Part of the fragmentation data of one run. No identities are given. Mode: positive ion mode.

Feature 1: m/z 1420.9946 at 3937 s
m/z 550.7775 (92), m/z 753.9641 (78), m/z 800.4017 (127), m/z 819.2441 (87), m/z 821.6310 (90), m/z 827.4858 (198), m/z 829.8126 (80), m/z 845.5057 (261), m/z 847.6021 (132), m/z 848.6674 (198), m/z 853.6067 (352), m/z 854.4738 (450), m/z 871.5466 (183), m/z 872.6794 (208), m/z 881.9298 (82), m/z 882.6157 (94), m/z 900.6278 (81), m/z 934.1042 (90), m/z 1052.8882 (109), m/z 1060.6174 (117), m/z 1146.7096 (142), m/z 1251.2535 (180), m/z 1288.7273 (97), m/z 1364.1746 (149), m/z 1367.2089 (127), m/z 1395.9706 (82), m/z 1402.9011 (999), m/z 1403.9301 (160)

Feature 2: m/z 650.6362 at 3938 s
m/z 294.1379 (35), m/z 332.2896 (38), m/z 341.3268 (43), m/z 349.2620 (107), m/z 367.2638 (56), m/z 369.3512 (32), m/z 386.3292 (62), m/z 387.2133 (52), m/z 388.2715 (127), m/z 389.2840 (38), m/z 395.4391 (32), m/z 442.3647 (357), m/z 443.3080 (909), m/z 444.3276 (999), m/z 445.3670 (776), m/z 446.2500 (36), m/z 471.4403 (34), m/z 505.4640 (32), m/z 559.4163 (42), m/z 593.5364 (65), m/z 594.4933 (332), m/z 595.5065 (722), m/z 596.7340 (44), m/z 613.3619 (43), m/z 633.5775 (213), m/z 634.5325 (36)

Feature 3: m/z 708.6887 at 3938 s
m/z 184.0119 (303), m/z 308.3819 (109), m/z 411.6706 (123), m/z 470.4576 (125), m/z 537.5172 (89), m/z 563.6182 (262), m/z 565.5639 (245), m/z 581.4736 (221), m/z 582.4379 (210), m/z 585.5326 (205), m/z 589.6234 (107), m/z 619.8641 (125), m/z 632.7443 (86), m/z 648.5870 (127), m/z 649.5627 (195), m/z 650.6248 (199), m/z 651.6849 (104), m/z 653.4880 (167), m/z 663.5979 (719), m/z 664.6442 (89), m/z 666.4324 (133), m/z 673.4930 (83), m/z 677.4497 (85), m/z 690.5939 (844), m/z 691.6313 (999), m/z 692.5757 (316), m/z 693.4963 (321), m/z 700.4810 (165)

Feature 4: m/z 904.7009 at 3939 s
m/z 183.9833 (999), m/z 464.2996 (43), m/z 466.1573 (45), m/z 492.4605 (46), m/z 520.5652 (47), m/z 521.4794 (59), m/z 522.5072 (30), m/z 532.4823 (30), m/z 592.6007 (97), m/z 617.7999 (61), m/z 620.6128 (55), m/z 698.4708 (34), m/z 710.4850 (118), m/z 721.7892 (55), m/z 781.7375 (38), m/z 795.3696 (36), m/z 844.0094 (66), m/z 844.6566 (172), m/z 845.7147 (388), m/z 846.9122 (47), m/z 886.2799 (52), m/z 887.8040 (32)

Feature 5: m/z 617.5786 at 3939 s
m/z 93.0688 (77), m/z 95.0843 (560), m/z 97.0999 (999), m/z 99.1156 (65), m/z 107.0841 (93), m/z 109.0998 (389), m/z 111.1154 (551), m/z 121.0996 (234), m/z 123.1153 (203), m/z 125.1307 (104), m/z 133.0991 (50), m/z 135.1150 (187), m/z 137.1305 (111), m/z 149.1303 (101), m/z 151.1455 (49), m/z 161.1303 (71), m/z 163.1459 (53), m/z 175.1455 (56), m/z 264.2642 (62), m/z 265.2679 (93), m/z 266.2717 (48), m/z 268.2959 (203), m/z 269.3005 (57), m/z 301.2846 (71), m/z 314.8965 (91), m/z 319.2945 (135), m/z 377.3358 (76), m/z 617.5734 (268)

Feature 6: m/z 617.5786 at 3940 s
m/z 135.1349 (120), m/z 137.1725 (100), m/z 141.1177 (91), m/z 149.1833 (90), m/z 155.1252 (101), m/z 169.1584 (112), m/z 191.2271 (76), m/z 205.2097 (102), m/z 219.1319 (207), m/z 263.3222 (148), m/z 273.2727 (123), m/z 279.3408 (76), m/z 281.2919 (906), m/z 289.3082 (159), m/z 291.3535 (94), m/z 293.3378 (159), m/z 301.3122 (999), m/z 307.3111 (442), m/z 317.3315 (174), m/z 319.3447 (500), m/z 335.4004 (381), m/z 345.3723 (89), m/z 347.3293 (83), m/z 349.4138 (77), m/z 363.4344 (252), m/z 375.4564 (390), m/z 377.4174 (312), m/z 599.6000 (375)

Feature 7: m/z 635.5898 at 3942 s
m/z 95.0842 (174), m/z 97.0999 (154), m/z 102.9398 (35), m/z 109.0997 (91), m/z 111.1149 (121), m/z 121.0991 (77), m/z 123.1149 (80), m/z 135.1146 (42), m/z 175.1433 (38), m/z 252.2650 (46), m/z 253.2697 (91), m/z 264.2642 (463), m/z 265.2679 (999), m/z 266.2708 (528), m/z 267.2737 (105), m/z 268.2957 (666), m/z 269.2993 (431), m/z 282.2737 (94), m/z 283.2780 (157), m/z 284.2820 (65), m/z 285.2749 (33), m/z 286.3078 (82), m/z 287.3082 (81), m/z 366.3719 (37), m/z 394.1831 (36), m/z 394.7171 (38), m/z 469.7502 (35), m/z 617.6338 (742)

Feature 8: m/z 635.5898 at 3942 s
m/z 265.3131 (137), m/z 367.6603 (51), m/z 393.4516 (114), m/z 604.0218 (40), m/z 606.6008 (40), m/z 608.4801 (38), m/z 617.7026 (999)

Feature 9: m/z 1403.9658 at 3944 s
m/z 515.6566 (53), m/z 575.5972 (109), m/z 587.1985 (74), m/z 753.5084 (109), m/z 755.5038 (733), m/z 756.4472 (999), m/z 757.5216 (590), m/z 758.8855 (63), m/z 829.8871 (59), m/z 839.8802 (85), m/z 909.8976 (47), m/z 1035.7566 (60), m/z 1071.0046 (243), m/z 1136.1968 (58), m/z 1152.1016 (60), m/z 1166.4084 (78), m/z 1214.7848 (79), m/z 1230.1088 (156), m/z 1240.2635 (68), m/z 1296.5674 (109), m/z 1322.4180 (171), m/z 1329.2205 (49), m/z 1334.6654 (75), m/z 1342.1656 (58), m/z 1345.5687 (69), m/z 1358.1848 (212), m/z 1368.5358 (47), m/z 1386.0190 (563)

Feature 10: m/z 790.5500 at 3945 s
m/z 183.9585 (880), m/z 185.0683 (130), m/z 294.3501 (277), m/z 397.2506 (101), m/z 401.2886 (79), m/z 491.2832 (207), m/z 506.2406 (101), m/z 560.7499 (299), m/z 605.6567 (999), m/z 631.3534 (105), m/z 649.6094 (970), m/z 659.8199 (223), m/z 666.9557 (79), m/z 692.6539 (115), m/z 709.5215 (310), m/z 731.7379 (427), m/z 754.8717 (98), m/z 765.7277 (60), m/z 769.7953 (94), m/z 773.0153 (196), m/z 773.8156 (447)

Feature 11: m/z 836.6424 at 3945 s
m/z 91.0529 (84), m/z 93.0686 (116), m/z 95.0842 (114), m/z 105.0685 (111), m/z 107.0842 (89), m/z 119.0838 (173), m/z 120.9645 (145), m/z 121.0994 (102), m/z 129.0528 (142), m/z 131.0836 (74), m/z 133.0995 (100), m/z 145.0993 (67), m/z 146.9796 (276), m/z 157.0988 (63), m/z 164.0059 (200), m/z 184.0705 (609), m/z 203.1763 (175), m/z 207.9952 (60), m/z 269.2221 (111), m/z 361.2686 (999), m/z 363.2834 (73), m/z 378.4034 (309), m/z 389.3009 (80), m/z 476.3791 (373), m/z 653.5975 (305), m/z 673.6366 (83), m/z 777.5763 (208), m/z 793.5899 (134)

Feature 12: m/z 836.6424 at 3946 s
m/z 278.3137 (32), m/z 278.9484 (32), m/z 292.2571 (54), m/z 306.3755 (97), m/z 320.3135 (98), m/z 345.1774 (49), m/z 386.1292 (46), m/z 414.1603 (52), m/z 445.3910 (50), m/z 459.4684 (50), m/z 476.4192 (169), m/z 550.5099 (108), m/z 568.4094 (47), m/z 653.7775 (162), m/z 656.6569 (288), m/z 674.8871 (42), m/z 689.9380 (102), m/z 716.9768 (59), m/z 739.2220 (45), m/z 777.7111 (999), m/z 793.6508 (160), m/z 798.5760 (35), m/z 808.9122 (40), m/z 818.7313 (160), m/z 819.8942 (93)

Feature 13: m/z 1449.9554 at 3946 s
m/z 95.0844 (55), m/z 121.0995 (35), m/z 135.1148 (37), m/z 176.9897 (34), m/z 256.9550 (118), m/z 265.2487 (57), m/z 274.9652 (999), m/z 275.9683 (42), m/z 575.4954 (227), m/z 576.4984 (200), m/z 601.5107 (238), m/z 602.5141 (209), m/z 603.5261 (33)

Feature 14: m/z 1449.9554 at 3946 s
m/z 573.5350 (46), m/z 575.5388 (352), m/z 576.5381 (149), m/z 601.5514 (350), m/z 602.5523 (184), m/z 603.5698 (48), m/z 831.4464 (56), m/z 847.5042 (121), m/z 848.6731 (92), m/z 849.5093 (933), m/z 850.5004 (484), m/z 857.5872 (54), m/z 875.5166 (999), m/z 876.4929 (488), m/z 877.4940 (134), m/z 878.5016 (67)

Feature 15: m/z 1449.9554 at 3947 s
m/z 95.0843 (61), m/z 109.0997 (37), m/z 121.0995 (42), m/z 135.1148 (39), m/z 176.9894 (31), m/z 237.2177 (31), m/z 256.9548 (108), m/z 265.2485 (56), m/z 274.9650 (999), m/z 573.4792 (50), m/z 575.4944 (428), m/z 601.5098 (418), m/z 603.5243 (51)

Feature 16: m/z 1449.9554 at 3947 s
m/z 573.5315 (40), m/z 575.5823 (336), m/z 601.5747 (334), m/z 603.6157 (45), m/z 831.4996 (40), m/z 847.5234 (139), m/z 849.5042 (990), m/z 850.5247 (33), m/z 857.5120 (48), m/z 875.5099 (999), m/z 876.4384 (41), m/z 877.5575 (103)

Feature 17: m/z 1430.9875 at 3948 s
m/z 566.7864 (324), m/z 580.6381 (133), m/z 620.7397 (235), m/z 700.5881 (174), m/z 715.8700 (155), m/z 787.6798 (193), m/z 832.6581 (215), m/z 838.6475 (151), m/z 867.0345 (278), m/z 881.8948 (156), m/z 1025.2780 (147), m/z 1064.5612 (152), m/z 1092.2535 (201), m/z 1121.1342 (143), m/z 1132.4027 (543), m/z 1188.2185 (430), m/z 1225.8715 (124), m/z 1228.9702 (161), m/z 1249.0408 (170), m/z 1258.7399 (256), m/z 1318.8092 (134), m/z 1360.7286 (143), m/z 1371.2000 (511), m/z 1372.9688 (366), m/z 1399.8868 (364), m/z 1412.4231 (474), m/z 1413.1193 (999), m/z 1417.3165 (237)

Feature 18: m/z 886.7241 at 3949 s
m/z 184.0464 (999), m/z 236.0876 (118), m/z 492.5845 (221), m/z 499.5309 (85), m/z 502.5031 (223), m/z 504.2974 (163), m/z 547.7058 (94), m/z 574.7971 (85), m/z 575.7094 (75), m/z 581.6654 (117), m/z 606.2747 (176), m/z 613.2904 (98), m/z 623.4541 (96), m/z 628.7736 (135), m/z 709.3502 (103), m/z 728.7996 (75), m/z 743.3878 (123), m/z 769.2715 (79), m/z 772.6282 (190), m/z 801.6384 (82), m/z 826.6115 (483), m/z 827.8649 (533), m/z 828.7704 (137), m/z 843.6766 (331), m/z 851.8396 (116), m/z 867.8066 (243), m/z 868.8419 (791), m/z 869.8529 (112)

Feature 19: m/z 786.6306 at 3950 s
m/z 184.0134 (999), m/z 339.2942 (91), m/z 349.4006 (34), m/z 364.3937 (45), m/z 392.3633 (535), m/z 395.3101 (275), m/z 420.2713 (52), m/z 448.4217 (212), m/z 542.6136 (42), m/z 601.3444 (45), m/z 726.9081 (57), m/z 743.4843 (51), m/z 768.6764 (192)

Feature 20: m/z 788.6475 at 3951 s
m/z 184.0569 (999), m/z 478.3918 (45), m/z 504.2390 (35), m/z 505.2791 (48), m/z 520.5089 (67), m/z 553.9318 (77), m/z 556.2454 (45), m/z 560.5153 (67), m/z 590.8230 (37), m/z 647.8168 (38), m/z 665.8708 (133), m/z 770.9487 (40)

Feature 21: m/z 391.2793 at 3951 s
m/z 195.0840 (237), m/z 211.2199 (157), m/z 213.1706 (90), m/z 257.2508 (198), m/z 275.1995 (57), m/z 279.1768 (42), m/z 281.2831 (71), m/z 294.3453 (999), m/z 299.2564 (202), m/z 307.0153 (142), m/z 345.1771 (154), m/z 349.2119 (78), m/z 355.3579 (68), m/z 360.3420 (50), m/z 372.9556 (48), m/z 374.3479 (34), m/z 380.1332 (50)

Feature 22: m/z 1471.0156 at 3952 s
m/z 601.6286 (288), m/z 717.7012 (155), m/z 749.6511 (146), m/z 851.4882 (272), m/z 853.4795 (457), m/z 854.3103 (189), m/z 869.4358 (563), m/z 870.4722 (179), m/z 871.5038 (999), m/z 876.4906 (273), m/z 877.3464 (335), m/z 879.6248 (566), m/z 880.4769 (167), m/z 894.4666 (164), m/z 895.5740 (277), m/z 897.4786 (818), m/z 899.5443 (235), m/z 903.3915 (161), m/z 1190.9440 (151), m/z 1197.2410 (136), m/z 1215.7290 (166), m/z 1231.9087 (124), m/z 1332.1670 (171), m/z 1392.5645 (155), m/z 1395.2626 (153), m/z 1434.3507 (310), m/z 1453.0402 (424), m/z 1454.3341 (147)

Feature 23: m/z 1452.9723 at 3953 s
m/z 574.6639 (101), m/z 575.5301 (168), m/z 576.5745 (204), m/z 577.5736 (281), m/z 578.5181 (132), m/z 601.5338 (109), m/z 602.5125 (114), m/z 603.4893 (355), m/z 604.6099 (185), m/z 606.0212 (41), m/z 832.6340 (58), m/z 833.5033 (42), m/z 847.7133 (74), m/z 848.8181 (47), m/z 849.6188 (221), m/z 850.5778 (576), m/z 851.6257 (783), m/z 852.6362 (733), m/z 853.6766 (188), m/z 859.7013 (47), m/z 875.5127 (275), m/z 876.5535 (567), m/z 877.5039 (999), m/z 878.6318 (728), m/z 879.5680 (324), m/z 880.7417 (178), m/z 881.5828 (75), m/z 1435.9418 (79)

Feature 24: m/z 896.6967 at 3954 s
m/z 184.0578 (999), m/z 306.0064 (191), m/z 464.4609 (194), m/z 489.4510 (118), m/z 490.3757 (108), m/z 492.4699 (355), m/z 591.8170 (182), m/z 613.4050 (202), m/z 632.6423 (114), m/z 643.3741 (214), m/z 685.6394 (116), m/z 689.7115 (370), m/z 710.6403 (98), m/z 711.6945 (166), m/z 714.9984 (95), m/z 773.3149 (135), m/z 796.8270 (217), m/z 798.7915 (157), m/z 808.5082 (206), m/z 809.4415 (223), m/z 816.3959 (153), m/z 834.9913 (98), m/z 837.6943 (505), m/z 863.1639 (91), m/z 866.7469 (150), m/z 877.8855 (552), m/z 878.7982 (458), m/z 879.5238 (244)

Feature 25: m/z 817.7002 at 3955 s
m/z 184.0177 (999), m/z 451.3961 (65), m/z 452.3567 (215), m/z 465.2892 (54), m/z 475.3708 (102), m/z 523.5439 (279), m/z 534.2751 (72), m/z 556.3315 (86), m/z 563.2064 (110), m/z 565.3076 (629), m/z 566.4906 (67), m/z 574.5610 (100), m/z 583.4197 (78), m/z 593.7872 (116), m/z 607.4047 (228), m/z 648.3033 (106), m/z 671.5873 (128), m/z 676.8287 (137), m/z 693.8107 (463), m/z 743.8738 (61), m/z 757.7439 (102), m/z 758.5396 (308), m/z 761.3334 (601), m/z 771.8169 (208), m/z 790.8623 (97), m/z 799.8602 (288), m/z 801.7748 (216)

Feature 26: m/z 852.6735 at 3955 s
m/z 184.1283 (999), m/z 206.0246 (45), m/z 431.2418 (34), m/z 495.5019 (30), m/z 528.3287 (38), m/z 603.7313 (34), m/z 647.7886 (49), m/z 668.6727 (46), m/z 670.1003 (36), m/z 711.8107 (211), m/z 729.7086 (98), m/z 764.6091 (41), m/z 777.7748 (43), m/z 792.7380 (44), m/z 793.7285 (983), m/z 794.7146 (63), m/z 808.9072 (63), m/z 809.7123 (251), m/z 824.6171 (94), m/z 825.4385 (31), m/z 834.4446 (70), m/z 835.9352 (33), m/z 843.1908 (89)

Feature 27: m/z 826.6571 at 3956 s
m/z 183.9957 (742), m/z 366.1846 (55), m/z 406.4689 (33), m/z 560.5155 (71), m/z 620.5353 (39), m/z 621.5345 (54), m/z 643.6519 (45), m/z 752.4553 (55), m/z 766.5403 (111), m/z 767.7084 (999), m/z 801.5083 (46), m/z 808.0010 (45), m/z 808.8312 (41)

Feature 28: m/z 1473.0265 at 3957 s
m/z 325.0901 (38), m/z 575.6799 (120), m/z 576.6285 (48), m/z 601.5988 (129), m/z 602.4379 (106), m/z 743.5225 (59), m/z 744.5980 (37), m/z 745.6575 (41), m/z 851.5576 (79), m/z 852.4829 (54), m/z 853.5566 (586), m/z 854.5948 (273), m/z 869.4624 (141), m/z 870.4875 (82), m/z 871.5756 (999), m/z 872.5779 (484), m/z 873.4072 (71), m/z 876.6509 (36), m/z 879.5529 (614), m/z 880.5511 (389), m/z 881.4254 (110), m/z 882.4424 (42), m/z 897.4897 (826), m/z 898.4836 (531), m/z 899.5348 (119), m/z 900.4858 (75), m/z 1218.9093 (39), m/z 1455.2611 (54)

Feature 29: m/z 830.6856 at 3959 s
m/z 183.9766 (999), m/z 185.0836 (148), m/z 186.0404 (76), m/z 689.6594 (918), m/z 812.8197 (32)

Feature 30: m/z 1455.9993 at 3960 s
m/z 530.4933 (192), m/z 575.5139 (237), m/z 579.6843 (457), m/z 604.6244 (262), m/z 809.6995 (415), m/z 851.6135 (820), m/z 852.7306 (401), m/z 853.6642 (230), m/z 855.6454 (229), m/z 863.9753 (649), m/z 876.5626 (476), m/z 877.7880 (216), m/z 878.5226 (584), m/z 879.6772 (585), m/z 907.4485 (231), m/z 1032.2217 (219), m/z 1117.9794 (282), m/z 1181.7666 (360), m/z 1210.5139 (217), m/z 1218.9562 (210), m/z 1390.7979 (199), m/z 1393.8092 (202), m/z 1397.0021 (277), m/z 1411.5632 (415), m/z 1420.1794 (279), m/z 1428.9843 (649), m/z 1437.5383 (999), m/z 1438.1693 (416)

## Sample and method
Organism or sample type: Homo sapiens
MS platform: LTQ Orbitrap Velos
Preparation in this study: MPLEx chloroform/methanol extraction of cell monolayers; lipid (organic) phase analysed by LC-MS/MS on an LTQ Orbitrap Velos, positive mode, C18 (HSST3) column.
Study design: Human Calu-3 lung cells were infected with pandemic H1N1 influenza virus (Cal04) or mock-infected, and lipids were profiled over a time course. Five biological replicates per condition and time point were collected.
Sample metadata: strain: Calu-3; method: lipidomics LC-MS/MS, positive mode, C18 column, LTQ Orbitrap Velos; time: 0 h; treatment: pandemic H1N1 influenza virus (Cal04); extract: MPLEx chloroform/methanol, organic phase (lipids); material: cultured lung cells, lipid extract
Title: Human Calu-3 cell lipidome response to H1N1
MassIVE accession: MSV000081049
